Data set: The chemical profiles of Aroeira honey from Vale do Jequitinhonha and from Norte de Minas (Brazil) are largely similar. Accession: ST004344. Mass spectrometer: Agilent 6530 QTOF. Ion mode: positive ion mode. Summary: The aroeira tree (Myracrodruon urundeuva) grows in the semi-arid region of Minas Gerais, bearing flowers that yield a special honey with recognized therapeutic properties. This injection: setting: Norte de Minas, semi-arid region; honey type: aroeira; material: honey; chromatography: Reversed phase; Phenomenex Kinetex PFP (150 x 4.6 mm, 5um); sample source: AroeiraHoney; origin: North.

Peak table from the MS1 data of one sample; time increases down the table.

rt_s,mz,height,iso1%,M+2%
456,315.157,2.2e3,-,-
456,127.040,2.1e3,-,-
456,924.014,1.0e3,-,-
456,136.075,3.9e3,-,-
456,502.195,1.8e3,-,-
456,279.157,1.6e3,-,-
456,109.066,1.4e3,-,-
456,164.070,1.1e3,-,-
457,391.206,1.5e3,-,-
457,120.908,1.2e3,-,-
457,170.996,1.5e3,-,-
458,202.087,1.6e3,-,-
458,138.964,1.4e3,-,-
458,298.097,1.0e3,-,-
459,153.139,2.9e3,-,-
459,441.801,1.1e3,-,-
459,123.117,1.1e3,-,-
459,126.950,1.2e3,-,-
459,122.969,1.2e3,-,-
459,382.146,1.1e3,-,-
459,273.122,9.8e2,-,-
460,291.134,3.3e3,-,-
460,398.181,1.8e3,-,-
460,158.154,1.1e3,-,-
460,140.957,1.1e3,-,-
460,414.272,1.5e3,-,-
460,150.090,1.3e3,-,-
460,295.137,1.1e3,-,-
460,323.075,1.1e3,-,-
460,193.098,1.1e3,-,-
460,178.124,1.0e3,-,-
461,334.128,2.6e3,-,-
461,208.097,1.6e3,-,-
462,127.037,1.7e3,-,-
462,162.091,1.4e3,-,-
462,341.264,1.1e3,-,-
462,396.101,1.0e3,-,-
462,281.138,1.9e3,-,-
462,351.077,1.1e3,-,-
463,196.097,2.1e3,-,-
463,150.092,2.0e3,-,-
463,389.180,2.0e3,-,-
463,402.113,1.3e3,-,-
464,381.144,3.6e3,-,-
464,312.145,3.4e3,-,-
464,238.144,3.3e3,-,-
464,461.159,1.5e3,-,-
465,162.055,4.3e3,-,-
465,266.138,1.8e3,-,-
465,138.965,1.5e3,-,-
465,254.995,1.0e3,-,-
465,124.040,1.1e3,-,-
466,121.030,3.6e3,-,-
466,315.157,2.0e3,-,-
466,146.060,2.1e3,-,-
466,279.160,1.8e3,-,-
466,363.115,1.1e3,-,-
466,119.087,1.1e3,-,-
466,111.011,1.0e3,-,-
466,579.293,9.9e2,-,-
467,297.241,2.5e3,-,-
467,273.185,1.7e3,-,-
467,135.082,1.1e3,-,-
467,255.267,1.1e3,-,-
467,309.097,2.8e3,-,-
468,361.108,2.2e3,-,-
468,137.965,1.6e3,-,-
468,320.188,1.4e3,-,-
468,201.103,1.1e3,-,-
468,299.102,9.9e2,-,-
468,329.173,2.0e3,-,-
468,943.992,1.4e3,-,-
468,365.104,1.2e3,-,-
468,323.132,1.1e3,-,-
468,141.002,1.1e3,-,-
469,247.108,3.4e3,24,-
469,234.112,1.2e3,-,-
469,367.152,1.3e3,-,-
469,264.123,1.1e3,-,-
469,188.105,1.1e3,-,-
470,231.122,1.6e3,-,-
470,261.043,1.4e3,-,-
470,109.030,1.3e3,-,-
470,313.177,1.1e3,-,-
470,289.095,1.5e3,-,-
470,110.069,1.0e3,-,-
471,175.086,1.7e3,-,-
471,158.060,2.4e3,-,-
471,353.303,1.4e3,-,-
471,403.146,1.0e3,-,-
472,363.118,1.4e3,-,-
472,441.806,1.4e3,40,-
472,303.171,1.3e3,-,-
472,122.968,1.3e3,-,-
472,228.128,1.2e3,-,-
472,244.097,1.0e3,-,-
472,391.285,2.7e3,-,-
472,341.263,1.4e3,-,-
472,303.148,1.2e3,-,-
472,441.061,1.1e3,-,-
472,123.117,1.0e3,-,-
473,325.271,1.2e3,-,-
473,152.902,1.5e3,-,-
474,113.964,2.8e3,-,-
474,441.299,1.1e3,-,-
474,334.108,1.1e3,-,-
474,338.145,1.4e3,-,-
475,275.111,2.3e3,27,-
475,136.077,1.3e3,-,-
475,111.092,1.0e3,-,-
475,217.105,1.3e3,-,-
476,146.060,2.1e3,-,-
476,245.094,1.6e3,-,-
476,328.138,2.3e3,-,-
476,243.113,1.1e3,-,-
477,387.164,2.3e3,-,-
477,479.166,2.1e3,32,-
477,319.130,4.4e3,29,-
477,138.094,2.0e3,-,-
477,365.107,2.0e3,-,-
477,391.207,1.5e3,-,-
477,144.065,1.2e3,-,-
477,419.317,1.0e3,-,-
478,371.169,3.3e3,18,-
478,149.059,2.3e3,-,-
478,501.158,2.2e3,29,-
478,119.048,2.0e3,-,-
478,218.079,1.9e3,-,-
478,359.121,1.9e3,-,-
478,152.079,1.7e3,-,-
478,280.049,1.4e3,-,-
478,285.993,1.1e3,-,-
478,147.046,1.1e3,-,-
478,349.140,3.8e3,-,-
478,360.107,3.6e3,30,-
478,234.044,3.0e3,-,-
478,117.058,1.9e3,-,-
478,521.177,1.2e3,-,-
478,229.099,1.2e3,-,-
479,162.063,3.3e3,-,-
479,107.050,3.1e3,-,-
479,120.057,2.8e3,-,-
479,305.150,2.6e3,-,-
479,185.109,1.3e3,-,-
480,310.128,2.4e3,-,-
480,324.159,1.4e3,-,-
480,314.161,1.1e3,-,-
480,254.995,1.0e3,-,-
480,225.112,1.8e3,-,-
480,167.034,1.2e3,-,-
480,134.945,1.1e3,-,-
480,123.099,1.0e3,-,-
481,112.955,2.0e3,-,-
481,338.143,1.5e3,-,-
481,330.191,1.1e3,-,-
482,231.120,2.5e3,-,-
482,170.996,1.3e3,-,-
482,275.107,1.1e3,-,-
482,302.192,1.0e3,-,-
482,387.118,1.0e3,-,-
482,296.150,1.8e3,-,-
482,363.113,1.5e3,-,-
482,253.096,1.2e3,-,-
483,309.097,4.3e3,-,-
483,166.959,1.1e3,-,-
483,127.039,1.8e3,-,-
484,529.202,4.6e3,35,-
484,258.077,2.3e3,-,-
485,238.107,1.6e3,-,-
485,323.074,1.2e3,-,-
485,114.092,3.9e3,-,-
485,132.081,3.4e3,-,-
485,351.080,1.8e3,-,-
485,371.168,1.2e3,-,-
485,289.089,1.2e3,-,-
485,338.148,1.1e3,-,-
486,353.302,1.3e3,-,-
486,441.803,1.1e3,-,-
486,511.195,1.0e3,-,-
486,240.942,3.0e3,-,-
486,368.102,2.2e3,-,-
486,178.087,2.2e3,-,-
486,104.050,1.7e3,-,-
486,238.109,1.2e3,-,-
487,227.126,2.5e3,-,-
487,138.064,9.9e2,-,-
487,223.062,1.3e3,-,-
487,216.982,1.2e3,-,-
487,126.949,1.1e3,-,-
487,419.320,9.9e2,-,-
488,242.092,3.1e3,29,-
488,273.126,1.0e3,-,-
488,485.212,9.9e2,-,-
489,257.093,3.9e3,-,-
489,135.081,3.1e3,-,-
489,320.187,2.6e3,-,-
489,329.172,2.1e3,-,-
489,273.123,1.5e3,-,-
489,314.158,1.0e3,-,-
490,266.139,3.2e3,-,-
490,356.135,1.8e3,-,-
490,201.123,1.4e3,-,-
490,327.134,4.1e3,33,-
490,201.103,3.9e3,-,-
491,287.108,1.2e3,-,-
491,565.270,1.5e3,-,-
491,165.056,1.4e3,-,-
491,441.798,1.0e3,-,-
492,216.979,1.4e3,-,-
492,419.317,1.3e3,-,-
492,289.116,1.6e3,-,-
492,325.271,1.2e3,-,-
492,273.182,1.1e3,-,-
492,279.130,1.0e3,-,-
493,371.169,4.1e3,-,-
493,297.240,2.2e3,-,-
493,451.170,2.0e3,-,-
493,150.123,1.3e3,-,-
493,140.957,1.1e3,-,-
493,121.029,2.4e3,-,-
493,315.155,1.8e3,27,-
493,393.301,1.6e3,-,-
493,158.061,1.2e3,-,-
493,121.100,1.2e3,-,-
493,317.111,1.0e3,-,-
493,125.096,9.9e2,-,-
494,347.125,1.9e3,-,-
494,123.117,1.1e3,-,-
494,134.893,1.2e3,-,-
494,304.142,1.1e3,-,-
494,411.117,1.1e3,-,-
494,205.099,1.0e3,-,-
495,218.066,2.3e3,-,-
495,390.179,1.6e3,-,-
495,167.035,1.4e3,-,-
495,201.121,1.4e3,-,-
495,156.080,1.2e3,-,-
495,347.084,1.1e3,-,-
495,271.108,1.1e3,-,-
495,167.108,1.0e3,-,-
495,321.145,3.3e3,-,-
495,276.124,2.8e3,-,-
495,332.119,2.0e3,-,-
495,411.112,1.2e3,-,-
495,124.040,1.1e3,-,-
495,144.102,1.1e3,-,-
496,303.137,3.9e3,-,-
496,138.964,1.2e3,-,-
496,365.103,1.1e3,-,-
496,258.114,1.1e3,-,-
496,146.061,3.8e3,-,-
496,165.065,2.3e3,-,-
496,211.087,2.1e3,-,-
496,334.108,1.6e3,-,-
496,127.036,1.5e3,-,-
496,294.133,1.2e3,-,-
496,405.100,1.1e3,-,-
496,223.066,1.0e3,-,-
497,331.130,3.9e3,-,-
497,225.110,3.5e3,-,-
497,265.027,1.0e3,-,-
497,317.186,3.6e3,-,-
497,119.073,1.3e3,-,-
497,174.077,1.3e3,-,-
498,135.044,2.2e3,-,-
498,290.115,2.2e3,-,-
498,405.163,1.3e3,-,-
498,398.181,1.0e3,-,-
498,234.150,9.9e2,-,-
498,257.188,2.9e3,-,-
498,279.160,1.4e3,-,-
499,185.108,1.6e3,-,-
499,161.062,1.1e3,-,-
499,355.187,2.4e3,35,-
499,410.136,1.4e3,-,-
499,111.043,1.3e3,-,-
499,144.100,1.3e3,-,-
500,123.099,1.4e3,-,-
500,149.061,1.1e3,-,-
500,208.107,1.0e3,-,-
500,158.155,1.2e3,-,-
501,360.106,2.3e3,-,-
501,272.187,1.2e3,-,-
502,141.958,1.3e3,-,-
502,441.801,1.1e3,-,-
502,232.134,4.2e3,19,-
502,273.187,1.0e3,-,-
502,124.962,1.0e3,-,-
503,110.071,1.5e3,-,-
503,243.942,1.1e3,-,-
503,216.981,1.0e3,-,-
503,107.085,1.0e3,-,-
503,304.130,3.0e3,-,-
503,267.120,1.8e3,-,-
503,463.173,1.5e3,-,-
503,274.107,1.5e3,-,-
503,347.087,1.1e3,-,-
503,231.122,9.9e2,-,-
504,303.140,1.7e3,-,-
504,261.128,1.5e3,-,-
505,279.161,2.1e3,27,-
505,283.175,1.8e3,-,-
505,365.105,1.1e3,-,-
505,216.125,1.1e3,-,-
505,245.076,1.0e3,-,-
505,355.187,3.7e3,31,-
505,353.303,1.2e3,-,-
506,279.134,2.4e3,-,-
506,400.151,1.8e3,-,-
506,127.074,1.6e3,-,-
506,105.034,1.4e3,-,-
506,321.126,3.0e3,-,-
506,357.102,1.4e3,-,-
506,509.177,1.3e3,29,-
507,129.103,1.6e3,-,-
507,122.970,1.0e3,-,-
507,341.263,1.0e3,-,-
507,190.123,4.2e3,-,-
507,499.144,2.0e3,32,-
507,347.124,1.8e3,-,-
507,216.978,1.0e3,-,-
508,137.060,2.1e3,-,-
508,507.266,1.4e3,-,-
508,191.126,1.2e3,-,-
508,111.043,1.2e3,-,-
508,109.070,1.1e3,-,-
508,201.122,1.1e3,-,-
508,304.120,1.9e3,-,-
508,265.024,1.7e3,-,-
509,315.158,1.4e3,-,-
509,116.070,1.3e3,-,-
510,337.140,1.5e3,-,-
510,310.129,1.1e3,-,-
510,229.099,2.6e3,26,-
510,334.109,1.4e3,-,-
510,136.075,1.3e3,-,-
510,273.185,1.1e3,-,-
510,123.081,1.0e3,-,-
511,287.107,1.7e3,-,-
511,313.176,1.0e3,-,-
512,171.056,2.0e3,-,-
512,241.099,1.5e3,-,-
512,342.156,1.2e3,-,-
512,325.120,3.2e3,22,-
512,116.931,1.5e3,-,-
513,169.076,2.6e3,-,-
513,126.948,1.1e3,-,-
513,128.050,1.1e3,-,-
513,320.187,1.0e3,-,-
514,161.060,1.6e3,-,-
514,245.082,1.2e3,-,-
514,217.102,1.1e3,-,-
515,161.107,3.3e3,-,-
515,479.169,1.8e3,-,-
515,336.158,1.2e3,-,-
515,190.123,4.1e3,-,-
515,346.146,2.9e3,-,-
515,127.054,1.6e3,-,-
515,145.122,1.2e3,-,-
515,216.124,1.1e3,-,-
515,387.152,9.8e2,-,-
516,227.080,4.5e3,-,-
516,447.134,2.3e3,-,-
516,294.992,1.4e3,-,-
516,158.086,1.3e3,-,-
516,135.081,1.2e3,-,-
516,429.169,1.1e3,-,-
516,311.104,1.0e3,-,-
516,301.004,9.8e2,-,-
516,289.119,4.7e3,-,-
516,244.944,1.6e3,-,-
516,425.142,1.4e3,-,-
516,136.113,1.3e3,-,-
516,323.198,1.2e3,-,-
516,297.030,1.2e3,-,-
516,341.021,1.2e3,-,-
517,375.156,2.0e3,37,-
517,435.176,1.1e3,-,-
517,465.187,2.0e3,44,-
517,103.054,1.5e3,-,-
517,279.159,1.3e3,-,-
518,365.135,2.8e3,32,-
519,275.050,2.3e3,-,-
519,207.032,1.1e3,-,-
519,124.039,1.0e3,-,-
519,120.954,1.5e3,-,-
519,152.982,1.2e3,-,-
519,297.087,1.1e3,-,-
519,372.168,1.1e3,-,-
519,102.944,1.1e3,-,-
520,431.179,1.5e3,-,-
520,122.968,1.4e3,-,-
520,123.100,2.0e3,-,-
520,340.164,1.4e3,-,-
520,178.085,1.0e3,-,-
521,365.103,1.3e3,-,-
521,267.119,1.2e3,-,-
521,233.138,1.1e3,-,-
521,403.154,1.1e3,-,-
521,405.165,3.4e3,-,-
